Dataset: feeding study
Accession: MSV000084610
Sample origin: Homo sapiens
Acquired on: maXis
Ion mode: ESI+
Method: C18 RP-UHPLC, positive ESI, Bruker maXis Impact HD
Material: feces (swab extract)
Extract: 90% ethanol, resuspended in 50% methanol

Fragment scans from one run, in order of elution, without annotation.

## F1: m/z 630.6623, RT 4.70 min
73.023; 91
80.049; 93
87.038; 126
89.053; 636
102.060; 244
103.031; 79
124.072; 271
131.061; 73
133.077; 1000
134.080; 62
144.067; 217
146.084; 145
155.088; 83
166.078; 133
168.095; 54
177.100; 492
221.124; 116
393.183; 54
437.206; 49
481.231; 51
628.638; 79
628.972; 81

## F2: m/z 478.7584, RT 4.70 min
73.023; 425
80.049; 210
87.038; 163
89.053; 958
90.057; 42
102.060; 397
111.066; 43
124.072; 285
131.061; 43
133.077; 1000
134.080; 76
144.068; 43
146.084; 104
155.089; 60
174.061; 42
177.100; 312
221.124; 55

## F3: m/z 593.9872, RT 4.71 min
73.023; 149
80.049; 129
87.038; 144
89.053; 692
102.061; 290
117.083; 61
124.072; 356
131.061; 82
133.077; 1000
134.080; 85
144.067; 71
146.084; 141
155.089; 96
166.079; 42
175.085; 42
177.101; 347
221.122; 64
343.143; 490
344.146; 135
467.209; 49
591.277; 108
592.280; 51

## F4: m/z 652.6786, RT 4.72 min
73.023; 125
80.048; 119
87.037; 141
89.053; 695
102.060; 316
111.064; 43
117.082; 52
124.071; 317
131.060; 58
133.075; 1000
134.079; 61
144.066; 69
146.083; 146
155.087; 120
166.077; 59
175.083; 48
177.099; 394
221.121; 73

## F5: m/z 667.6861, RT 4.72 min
73.023; 104
80.048; 108
87.037; 129
89.053; 613
102.059; 294
117.082; 51
124.071; 300
131.060; 63
133.076; 1000
134.079; 65
144.066; 77
146.082; 153
155.087; 121
166.077; 62
168.094; 42
177.098; 406
178.102; 44
221.121; 85

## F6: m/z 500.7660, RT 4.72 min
73.023; 345
80.048; 229
87.037; 187
89.053; 910
90.056; 52
102.059; 404
111.064; 43
124.071; 337
131.060; 55
133.075; 1000
134.079; 68
146.082; 102
155.087; 65
177.098; 328

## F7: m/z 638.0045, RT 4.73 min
73.023; 110
80.048; 133
87.037; 127
89.052; 625
102.060; 339
117.082; 56
124.071; 362
131.060; 94
133.076; 1000
134.078; 64
144.065; 49
146.083; 155
155.087; 125
168.094; 47
175.083; 41
177.099; 365
221.121; 67

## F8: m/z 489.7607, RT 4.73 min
73.023; 402
80.048; 203
87.037; 178
89.053; 931
90.056; 60
102.059; 384
111.064; 57
124.071; 312
131.060; 57
133.076; 1000
134.079; 84
146.082; 111
155.087; 78
177.099; 340
221.122; 49

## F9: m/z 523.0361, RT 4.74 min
73.024; 374
80.049; 205
87.038; 196
89.054; 956
90.057; 52
102.061; 396
111.066; 44
124.073; 344
131.062; 61
133.077; 1000
134.081; 73
146.085; 114
155.089; 73
177.101; 347
221.124; 42

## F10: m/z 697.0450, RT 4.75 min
73.024; 82
80.049; 107
87.038; 113
89.054; 556
102.061; 279
117.084; 47
124.073; 294
131.061; 55
133.077; 1000
134.081; 62
144.068; 82
146.085; 140
155.089; 127
166.080; 61
168.096; 46
175.085; 52
177.101; 435
188.091; 42
221.125; 90

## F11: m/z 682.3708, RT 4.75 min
73.023; 101
80.049; 125
87.038; 129
89.054; 562
102.061; 278
111.065; 44
117.084; 57
124.073; 318
131.062; 69
133.077; 1000
134.081; 64
144.068; 72
146.085; 152
155.089; 122
166.079; 53
168.096; 47
175.085; 53
177.101; 385
178.104; 41
221.124; 81

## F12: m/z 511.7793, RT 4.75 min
73.024; 334
80.049; 200
87.038; 169
89.054; 928
90.058; 49
102.061; 418
111.066; 48
115.069; 41
117.083; 46
124.073; 314
131.061; 64
133.078; 1000
134.081; 73
146.085; 120
155.090; 69
177.101; 314

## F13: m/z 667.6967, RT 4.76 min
73.024; 113
80.049; 146
87.039; 117
89.054; 709
102.061; 318
117.083; 58
124.073; 306
131.062; 75
133.077; 1000
134.081; 82
144.068; 46
146.085; 167
155.089; 125
166.079; 47
168.096; 49
175.085; 43
177.101; 412
221.125; 71

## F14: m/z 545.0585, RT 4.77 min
73.025; 302
80.051; 204
87.040; 176
89.056; 883
90.059; 48
102.063; 398
111.068; 44
117.086; 44
124.075; 321
131.064; 62
133.080; 1000
134.083; 62
146.087; 116
155.092; 77
177.104; 346
221.129; 52

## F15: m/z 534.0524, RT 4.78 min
73.025; 305
80.051; 188
87.040; 172
89.056; 881
90.059; 48
102.063; 412
111.068; 43
124.075; 376
131.063; 67
133.080; 1000
134.083; 65
146.087; 126
155.092; 69
177.104; 350
221.129; 43

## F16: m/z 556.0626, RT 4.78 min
73.025; 262
80.051; 188
87.040; 166
89.056; 781
90.059; 40
102.063; 387
124.075; 351
131.064; 65
133.080; 1000
134.083; 68
146.087; 136
155.092; 86
177.104; 342
221.129; 58

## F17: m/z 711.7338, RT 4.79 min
73.025; 98
80.051; 101
87.040; 166
89.056; 592
102.063; 341
117.086; 57
124.075; 330
131.064; 72
133.080; 1000
134.083; 83
144.070; 58
146.087; 171
155.092; 150
166.082; 57
168.100; 58
175.088; 59
177.104; 434
221.128; 93

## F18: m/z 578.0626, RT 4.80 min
73.023; 253
80.049; 171
87.038; 162
89.053; 818
90.057; 41
102.060; 417
111.065; 44
117.083; 49
124.072; 365
131.061; 61
133.077; 1000
134.080; 69
146.084; 153
155.088; 96
177.100; 365
221.123; 53

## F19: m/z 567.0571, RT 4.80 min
73.023; 230
80.049; 171
87.038; 159
89.053; 753
102.061; 388
111.065; 47
124.072; 346
131.061; 52
133.077; 1000
134.080; 63
146.084; 139
155.089; 101
175.084; 41
177.100; 359
221.123; 59

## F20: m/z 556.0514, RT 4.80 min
73.023; 261
80.049; 192
87.038; 158
89.054; 773
90.056; 44
102.060; 405
111.065; 47
117.083; 47
124.072; 350
131.061; 55
133.077; 1000
134.080; 67
146.084; 130
155.088; 80
177.100; 325
221.123; 44

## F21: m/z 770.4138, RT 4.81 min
73.023; 68
80.049; 81
87.038; 119
89.053; 529
102.060; 242
113.052; 44
117.083; 76
124.072; 321
131.061; 81
133.077; 1000
134.080; 59
144.067; 81
146.084; 147
155.088; 139
166.079; 62
168.095; 46
175.084; 66
177.100; 464
199.112; 49
221.123; 108

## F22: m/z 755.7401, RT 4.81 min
73.023; 87
80.049; 96
87.038; 120
89.054; 552
90.057; 41
102.061; 295
117.083; 69
124.072; 365
131.061; 75
133.077; 1000
134.080; 65
144.067; 70
146.084; 172
155.088; 175
166.078; 49
168.096; 47
175.085; 59
177.100; 454
178.104; 41
199.111; 41
221.123; 96

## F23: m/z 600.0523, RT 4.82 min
73.021; 218
80.046; 167
87.035; 160
89.050; 763
102.057; 386
111.061; 45
117.078; 48
124.068; 365
131.056; 63
133.072; 1000
134.075; 68
146.078; 158
155.083; 97
177.094; 361
221.115; 59

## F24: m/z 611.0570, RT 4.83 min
73.021; 164
80.046; 143
87.035; 153
89.050; 660
102.057; 378
117.078; 47
124.067; 360
131.056; 62
133.072; 1000
134.075; 61
146.078; 169
155.083; 104
177.094; 380
221.115; 60

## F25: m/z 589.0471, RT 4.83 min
73.021; 190
80.046; 182
87.035; 150
89.050; 713
102.057; 401
117.078; 49
124.067; 365
131.056; 60
133.072; 1000
134.075; 69
146.078; 142
155.083; 91
175.078; 45
177.093; 365
221.115; 63
343.130; 68
348.171; 46
406.170; 42
464.170; 228
465.176; 201
466.183; 122
467.189; 46

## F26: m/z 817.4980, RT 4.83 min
89.050; 101
124.068; 55
133.072; 182
177.094; 93
337.218; 65
355.227; 1000
356.230; 280
373.235; 390
374.238; 111

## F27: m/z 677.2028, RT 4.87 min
73.033; 160
80.059; 144
87.049; 143
89.065; 656
102.074; 341
117.098; 53
124.088; 389
131.078; 66
133.094; 1000
134.097; 64
146.103; 179
155.108; 126
168.117; 47
175.107; 42
177.123; 388
221.152; 65

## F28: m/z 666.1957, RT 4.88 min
73.033; 155
80.059; 156
87.049; 156
89.065; 635
102.074; 390
111.080; 40
117.098; 61
124.088; 391
131.078; 68
133.094; 1000
134.097; 64
146.102; 190
155.108; 120
168.117; 48
175.107; 46
177.123; 377
221.152; 64

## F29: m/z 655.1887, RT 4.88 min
73.033; 168
80.059; 159
87.049; 149
89.065; 698
102.073; 404
117.098; 57
124.088; 395
131.078; 62
133.094; 1000
134.097; 71
146.102; 188
155.108; 136
168.117; 52
177.123; 381
221.152; 65

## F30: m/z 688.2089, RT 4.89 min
73.033; 141
80.059; 138
87.049; 152
89.065; 625
102.074; 365
117.098; 61
124.088; 397
131.078; 67
133.094; 1000
134.097; 68
146.102; 190
155.108; 131
168.117; 54
175.107; 50
177.123; 395
221.152; 65

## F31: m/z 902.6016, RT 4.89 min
80.059; 62
87.049; 119
89.065; 455
102.073; 195
113.066; 42
117.098; 82
124.088; 251
131.078; 85
133.094; 1000
134.097; 62
146.102; 193
155.108; 149
159.111; 40
168.117; 90
175.107; 83
177.123; 475
178.125; 43
199.137; 70
221.152; 119
265.181; 46

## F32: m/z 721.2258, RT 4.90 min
73.032; 130
80.059; 120
87.048; 141
89.064; 608
102.073; 335
113.065; 42
117.097; 60
124.087; 382
131.077; 69
133.093; 1000
134.096; 64
146.101; 196
155.107; 141
168.116; 59
175.105; 55
177.121; 406
221.150; 75

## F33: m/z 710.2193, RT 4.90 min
73.032; 124
80.059; 134
87.049; 138
89.064; 593
102.073; 352
113.065; 42
117.097; 60
124.087; 377
131.077; 67
133.093; 1000
134.096; 75
146.101; 203
155.107; 144
168.116; 57
175.106; 53
177.121; 409
221.150; 78

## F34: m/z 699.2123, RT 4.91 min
73.032; 131
80.058; 133
87.049; 123
89.064; 574
102.073; 332
117.097; 56
124.087; 380
131.077; 63
133.093; 1000
134.096; 67
146.101; 191
155.107; 139
168.116; 50
175.106; 53
177.121; 369
221.150; 74

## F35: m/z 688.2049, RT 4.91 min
73.032; 152
80.058; 184
87.049; 140
89.064; 671
102.073; 374
111.078; 47
117.097; 63
124.087; 390
131.077; 72
133.093; 1000
134.096; 70
146.101; 184
155.107; 152
168.116; 53
175.105; 48
177.121; 415
221.150; 62

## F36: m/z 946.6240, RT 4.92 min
80.058; 52
87.048; 133
89.064; 475
102.073; 207
113.065; 40
117.097; 87
124.087; 275
131.077; 100
133.093; 1000
134.096; 63
146.101; 185
155.107; 165
159.110; 43
168.116; 87
175.105; 100
177.121; 497
178.124; 41
199.135; 75
221.150; 146
265.179; 46

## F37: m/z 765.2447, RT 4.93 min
73.031; 109
80.057; 116
87.047; 140
89.063; 573
102.071; 314
113.064; 41
117.095; 69
124.085; 361
131.075; 74
133.091; 1000
134.094; 64
146.099; 211
155.105; 147
168.113; 68
175.103; 59
177.119; 420
199.133; 40
221.147; 88

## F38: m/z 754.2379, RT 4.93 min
73.031; 99
80.057; 113
87.047; 142
89.063; 554
102.071; 341
113.064; 43
117.095; 66
124.085; 390
131.075; 71
133.091; 1000
134.094; 59
146.099; 199
155.105; 153
168.113; 68
175.103; 64
177.119; 428
199.133; 44
221.147; 83

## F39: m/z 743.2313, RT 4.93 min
73.031; 110
80.057; 121
87.047; 155
89.063; 596
102.071; 350
117.095; 71
124.085; 390
131.075; 69
133.091; 1000
134.095; 61
146.099; 211
155.105; 158
168.114; 66
175.103; 51
177.119; 430
221.147; 77

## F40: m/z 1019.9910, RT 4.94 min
80.057; 50
87.047; 127
89.063; 443
102.072; 162
113.064; 52
117.095; 83
124.085; 233
131.075; 92
133.091; 1000
134.094; 68
146.099; 182
155.105; 143
159.108; 46
168.114; 93
175.103; 101
177.119; 540
178.123; 41
190.128; 47
199.133; 74
221.147; 151
265.176; 55

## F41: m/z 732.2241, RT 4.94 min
73.031; 111
80.058; 137
87.047; 153
89.063; 605
102.071; 350
113.064; 47
117.096; 59
124.085; 394
131.075; 78
133.091; 1000
134.094; 67
146.099; 188
155.105; 135
168.114; 56
175.103; 50
177.119; 459
199.133; 46
221.146; 74

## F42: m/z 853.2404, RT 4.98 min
73.026; 80
80.052; 91
87.041; 150
89.057; 522
102.064; 276
113.056; 52
117.087; 79
124.076; 346
131.066; 82
133.081; 1000
134.085; 58
146.089; 221
155.094; 154
168.102; 82
175.091; 69
177.106; 457
199.119; 62
221.131; 108

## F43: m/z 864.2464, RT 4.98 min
73.026; 65
80.052; 83
87.041; 132
89.057; 492
102.064; 260
113.056; 50
117.087; 79
124.077; 350
131.066; 82
133.081; 1000
134.085; 66
146.089; 232
155.094; 146
168.101; 91
175.091; 77
177.106; 455
199.119; 60
221.131; 115

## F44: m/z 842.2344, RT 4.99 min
73.026; 64
80.052; 95
87.041; 144
89.057; 494
102.064; 269
113.056; 48
117.087; 74
124.076; 370
131.066; 84
133.081; 1000
134.085; 73
146.089; 219
155.094; 161
168.102; 87
175.091; 72
177.106; 475
199.119; 52
221.131; 93

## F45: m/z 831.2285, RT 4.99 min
73.026; 81
80.052; 95
87.041; 143
89.057; 528
102.064; 282
113.056; 45
117.087; 69
124.076; 373
131.066; 83
133.081; 1000
134.085; 60
146.089; 229
155.094; 164
168.101; 77
175.091; 67
177.106; 456
199.119; 53
221.131; 102

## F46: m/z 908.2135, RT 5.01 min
73.021; 64
80.047; 81
87.036; 142
89.051; 519
102.058; 254
113.049; 54
117.079; 91
124.069; 341
131.057; 92
133.073; 1000
134.076; 63
146.080; 229
155.084; 155
168.091; 96
175.080; 82
177.095; 496
178.098; 43
199.106; 64
221.117; 121

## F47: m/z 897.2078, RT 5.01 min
73.021; 63
80.047; 77
87.036; 142
89.051; 482
102.058; 271
113.049; 50
117.080; 76
124.069; 348
131.057; 91
133.073; 1000
134.077; 63
146.080; 236
155.084; 160
159.086; 40
168.091; 105
175.080; 79
177.095; 514
178.098; 41
199.106; 66
221.117; 135

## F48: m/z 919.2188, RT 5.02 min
73.021; 57
80.047; 77
87.035; 145
89.051; 483
102.058; 233
113.049; 52
117.079; 88
124.068; 326
131.058; 89
133.073; 1000
134.076; 63
146.079; 234
155.084; 150
168.091; 87
175.079; 82
177.095; 490
178.098; 45
190.102; 42
199.106; 67
221.117; 128

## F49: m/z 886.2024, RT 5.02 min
73.021; 73
80.047; 78
87.036; 142
89.051; 478
102.058; 265
113.049; 55
117.080; 80
124.069; 357
131.057; 86
133.073; 1000
134.076; 70
146.080; 225
155.084; 167
168.091; 97
175.079; 77
177.095; 475
199.106; 67
221.117; 127

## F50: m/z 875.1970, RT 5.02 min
73.021; 73
80.047; 82
87.036; 153
89.051; 535
102.057; 273
113.049; 51
117.080; 80
124.069; 341
131.058; 82
133.073; 1000
134.076; 59
146.080; 233
155.084; 165
159.087; 40
168.091; 95
175.080; 73
177.095; 456
178.098; 47
199.106; 63
221.117; 113

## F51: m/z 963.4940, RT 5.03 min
73.021; 58
80.047; 66
87.036; 146
89.051; 517
102.058; 216
113.049; 47
117.080; 100
124.069; 312
131.058; 97
133.073; 1000
134.077; 68
146.080; 232
155.084; 141
159.087; 42
168.091; 113
175.080; 97
177.095; 521
178.099; 43
190.102; 44
199.107; 68
221.117; 137
265.140; 46

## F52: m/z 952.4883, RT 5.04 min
73.021; 58
80.047; 70
87.036; 125
89.051; 459
102.058; 231
113.049; 61
117.080; 90
124.069; 314
131.058; 91
133.073; 1000
134.076; 70
146.080; 226
155.084; 141
159.086; 40
168.091; 99
175.080; 87
177.096; 502
178.099; 41
190.102; 45
199.107; 70
221.118; 135
265.140; 48

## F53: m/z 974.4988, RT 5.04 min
73.021; 51
80.047; 59
87.036; 130
89.051; 469
102.058; 204
113.049; 56
117.080; 90
124.069; 298
131.058; 102
133.073; 1000
134.076; 62
146.080; 227
155.084; 137
159.087; 45
168.091; 101
175.080; 89
177.095; 510
190.102; 43
199.107; 65
219.102; 41
221.117; 143
265.140; 46

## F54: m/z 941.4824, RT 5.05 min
73.021; 67
80.047; 74
87.036; 138
89.051; 506
102.058; 246
113.049; 61
117.080; 95
124.069; 339
131.058; 88
133.073; 1000
134.076; 70
146.080; 226
155.084; 158
168.091; 105
175.080; 88
177.095; 497
178.099; 42
190.102; 40
199.106; 62
221.118; 137
265.140; 46

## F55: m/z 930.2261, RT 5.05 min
73.022; 56
80.047; 73
87.036; 135
89.051; 467
102.057; 224
113.049; 55
117.080; 80
124.069; 311
131.058; 96
133.073; 1000
134.076; 69
146.080; 231
155.084; 146
159.086; 43
168.091; 94
175.080; 89
177.095; 512
178.099; 43
190.101; 42
199.107; 68
221.117; 140
265.140; 44

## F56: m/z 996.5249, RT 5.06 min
73.022; 47
80.048; 57
87.037; 145
89.052; 491
102.059; 191
113.050; 60
117.081; 86
124.071; 274
131.060; 98
133.075; 1000
134.079; 69
144.065; 42
146.082; 204
155.087; 127
159.089; 46
168.093; 99
175.083; 88
177.098; 510
190.105; 50
199.110; 72
221.121; 148
265.144; 51

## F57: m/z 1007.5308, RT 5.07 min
73.023; 54
80.048; 50
87.037; 134
89.052; 471
102.059; 196
113.051; 60
117.081; 104
124.071; 274
131.060; 99
133.075; 1000
134.079; 59
144.066; 47
146.082; 222
155.087; 130
159.089; 49
166.077; 65
168.094; 115
175.083; 101
177.098; 543
199.110; 68
221.121; 169
265.143; 63

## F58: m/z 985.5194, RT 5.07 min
80.048; 60
87.037; 121
89.052; 498
102.059; 173
113.050; 68
117.082; 85
124.071; 287
131.060; 111
133.075; 1000
134.078; 58
144.065; 50
146.082; 227
155.087; 124
166.077; 48
168.094; 107
175.082; 98
177.098; 524
178.101; 48
190.105; 55
199.110; 76
221.121; 159
265.144; 48

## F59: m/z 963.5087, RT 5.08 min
73.023; 57
80.048; 77
87.037; 148
89.052; 508
102.059; 232
113.050; 72
117.082; 89
124.070; 294
131.059; 84
133.075; 1000
134.078; 54
144.065; 47
146.082; 220
155.086; 125
166.076; 59
168.094; 101
175.082; 101
177.098; 506
178.101; 51
190.104; 48
199.110; 65
221.120; 158

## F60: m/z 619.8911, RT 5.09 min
73.022; 253
80.047; 202
87.036; 172
89.051; 757
102.058; 437
113.050; 48
117.080; 55
124.069; 447
131.058; 61
133.074; 1000
134.077; 71
146.080; 197
155.085; 101
168.092; 52
175.080; 43
177.096; 373
221.118; 67

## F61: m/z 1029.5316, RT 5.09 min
73.022; 53
87.036; 137
89.052; 444
102.058; 148
113.049; 62
117.080; 102
124.069; 222
131.058; 107
133.074; 1000
134.077; 66
144.064; 110
146.080; 183
155.085; 128
161.103; 48
166.074; 112
168.091; 94
175.080; 89
177.096; 504
188.086; 75
199.108; 68
221.118; 147
265.141; 56

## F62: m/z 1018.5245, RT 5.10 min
80.047; 54
87.036; 133
89.051; 453
102.058; 189
113.049; 53
117.080; 100
124.069; 235
131.057; 90
133.074; 1000
134.077; 50
144.063; 85
146.080; 209
155.085; 117
159.087; 51
166.075; 112
168.092; 79
175.080; 87
177.096; 503
188.086; 106
199.108; 75
221.117; 139
265.140; 65

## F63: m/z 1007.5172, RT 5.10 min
73.021; 58
87.036; 156
89.051; 455
102.058; 159
117.080; 103
124.069; 256
131.058; 104
133.074; 1000
134.077; 53
144.064; 95
146.080; 199
155.085; 105
159.087; 56
166.074; 112
168.091; 76
175.081; 82
177.096; 500
188.086; 78
190.103; 55
210.097; 56
221.119; 150
448.098; 54
